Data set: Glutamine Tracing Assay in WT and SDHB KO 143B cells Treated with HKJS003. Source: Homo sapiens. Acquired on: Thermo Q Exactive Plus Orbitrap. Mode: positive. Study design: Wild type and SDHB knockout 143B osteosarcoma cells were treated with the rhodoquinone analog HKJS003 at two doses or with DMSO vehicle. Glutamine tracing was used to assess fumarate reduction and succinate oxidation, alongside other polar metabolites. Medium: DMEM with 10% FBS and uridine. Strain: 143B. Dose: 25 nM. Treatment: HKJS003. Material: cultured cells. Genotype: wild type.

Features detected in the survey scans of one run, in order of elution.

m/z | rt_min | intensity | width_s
179.038 | 7.85 | 6.9e4 | 6
328.114 | 7.85 | 5.8e4 | 6
81.071 | 7.85 | 4.6e4 | 59
263.081 | 7.85 | 4.6e4 | 7
176.092 | 7.87 | 3.3e5 | 14
146.081 | 7.87 | 2.9e5 | 19
214.012 | 7.87 | 2.8e5 | 11
351.069 | 7.87 | 2.3e5 | 9
401.214 | 7.87 | 2.1e5 | 11
414.102 | 7.87 | 2.1e5 | 9
436.084 | 7.87 | 1.5e5 | 11
295.044 | 7.87 | 1.4e5 | 9
383.116 | 7.87 | 1.3e5 | 10
407.136 | 7.87 | 1.3e5 | 16
230.045 | 7.87 | 1.1e5 | 11
217.067 | 7.87 | 9.7e4 | 11
422.106 | 7.87 | 8.6e4 | 13
275.104 | 7.87 | 7.2e4 | 7
152.107 | 7.87 | 7.0e4 | 24
373.208 | 7.87 | 6.2e4 | 10
319.021 | 7.87 | 5.8e4 | 9
199.056 | 7.87 | 5.0e4 | 11
166.046 | 7.87 | 4.8e4 | 14
133.074 | 7.89 | 3.7e5 | 6
139.018 | 7.89 | 2.7e5 | 33
138.066 | 7.89 | 1.4e5 | 14
309.129 | 7.89 | 1.4e5 | 13
158.986 | 7.89 | 9.3e4 | 14
332.147 | 7.89 | 8.3e4 | 6
295.096 | 7.89 | 4.9e4 | 13
399.137 | 7.92 | 3.2e5 | 7
178.059 | 7.92 | 3.2e5 | 9
468.141 | 7.92 | 2.5e5 | 7
138.091 | 7.92 | 1.3e5 | 10
157.074 | 7.92 | 1.2e5 | 10
195.138 | 7.92 | 1.1e5 | 39
199.015 | 7.92 | 1.0e5 | 17
120.081 | 7.92 | 8.8e4 | 11
666.132 | 7.92 | 8.8e4 | 7
213.160 | 7.92 | 8.7e4 | 14
186.113 | 7.92 | 8.1e4 | 13
152.071 | 7.92 | 6.6e4 | 62
211.200 | 7.92 | 6.0e4 | 50
369.225 | 7.92 | 5.6e4 | 6
421.132 | 7.94 | 3.3e5 | 9
225.173 | 7.94 | 3.0e5 | 68
574.129 | 7.94 | 1.7e5 | 6
540.178 | 7.94 | 1.7e5 | 6
375.199 | 7.94 | 1.4e5 | 10
416.374 | 7.94 | 1.3e5 | 16
164.092 | 7.94 | 1.2e5 | 7
434.086 | 7.94 | 1.2e5 | 7
115.087 | 7.94 | 1.1e5 | 20
385.154 | 7.94 | 9.9e4 | 6
139.087 | 7.94 | 9.5e4 | 27
398.148 | 7.97 | 3.9e5 | 11
468.167 | 7.97 | 2.4e5 | 7
656.241 | 7.97 | 2.0e5 | 4
277.084 | 7.97 | 1.9e5 | 10
154.059 | 7.97 | 1.8e5 | 11
142.123 | 7.97 | 1.6e5 | 37
284.079 | 7.97 | 1.2e5 | 10
150.092 | 7.97 | 9.5e4 | 16
408.637 | 7.99 | 3.5e5 | 7
136.048 | 7.99 | 2.4e5 | 6
156.991 | 7.99 | 1.8e5 | 21
203.223 | 7.99 | 1.2e5 | 19
95.086 | 7.99 | 9.7e4 | 19
405.635 | 8.01 | 3.1e5 | 9
748.283 | 8.01 | 2.1e5 | 9
151.035 | 8.01 | 1.8e5 | 26
112.095 | 8.01 | 1.0e5 | 45
534.187 | 8.04 | 3.7e5 | 7
258.165 | 8.04 | 3.1e5 | 6
140.011 | 8.04 | 1.6e5 | 9
131.082 | 8.04 | 1.4e5 | 11
140.107 | 8.04 | 1.3e5 | 20
106.053 | 8.04 | 1.2e5 | 10
783.802 | 8.06 | 2.6e5 | 7
445.163 | 8.06 | 2.6e5 | 13
142.086 | 8.06 | 2.0e5 | 14
112.112 | 8.06 | 2.0e5 | 29
166.027 | 8.06 | 1.8e5 | 11
122.072 | 8.06 | 1.2e5 | 17
98.985 | 8.08 | 3.1e5 | 11
530.192 | 8.08 | 2.7e5 | 10
646.283 | 8.08 | 2.5e5 | 6
141.139 | 8.08 | 2.4e5 | 29
110.060 | 8.08 | 2.2e5 | 101
98.983 | 8.08 | 2.2e5 | 14
146.980 | 8.08 | 1.8e5 | 23
88.113 | 8.08 | 1.7e5 | 76
124.041 | 8.08 | 1.6e5 | 23
109.102 | 8.08 | 1.2e5 | 14
662.209 | 8.11 | 3.4e5 | 9
947.366 | 8.11 | 1.8e5 | 6
71.073 | 8.11 | 1.7e5 | 14
159.149 | 8.11 | 1.7e5 | 92
343.165 | 8.11 | 1.3e5 | 16
225.132 | 8.13 | 2.2e5 | 93
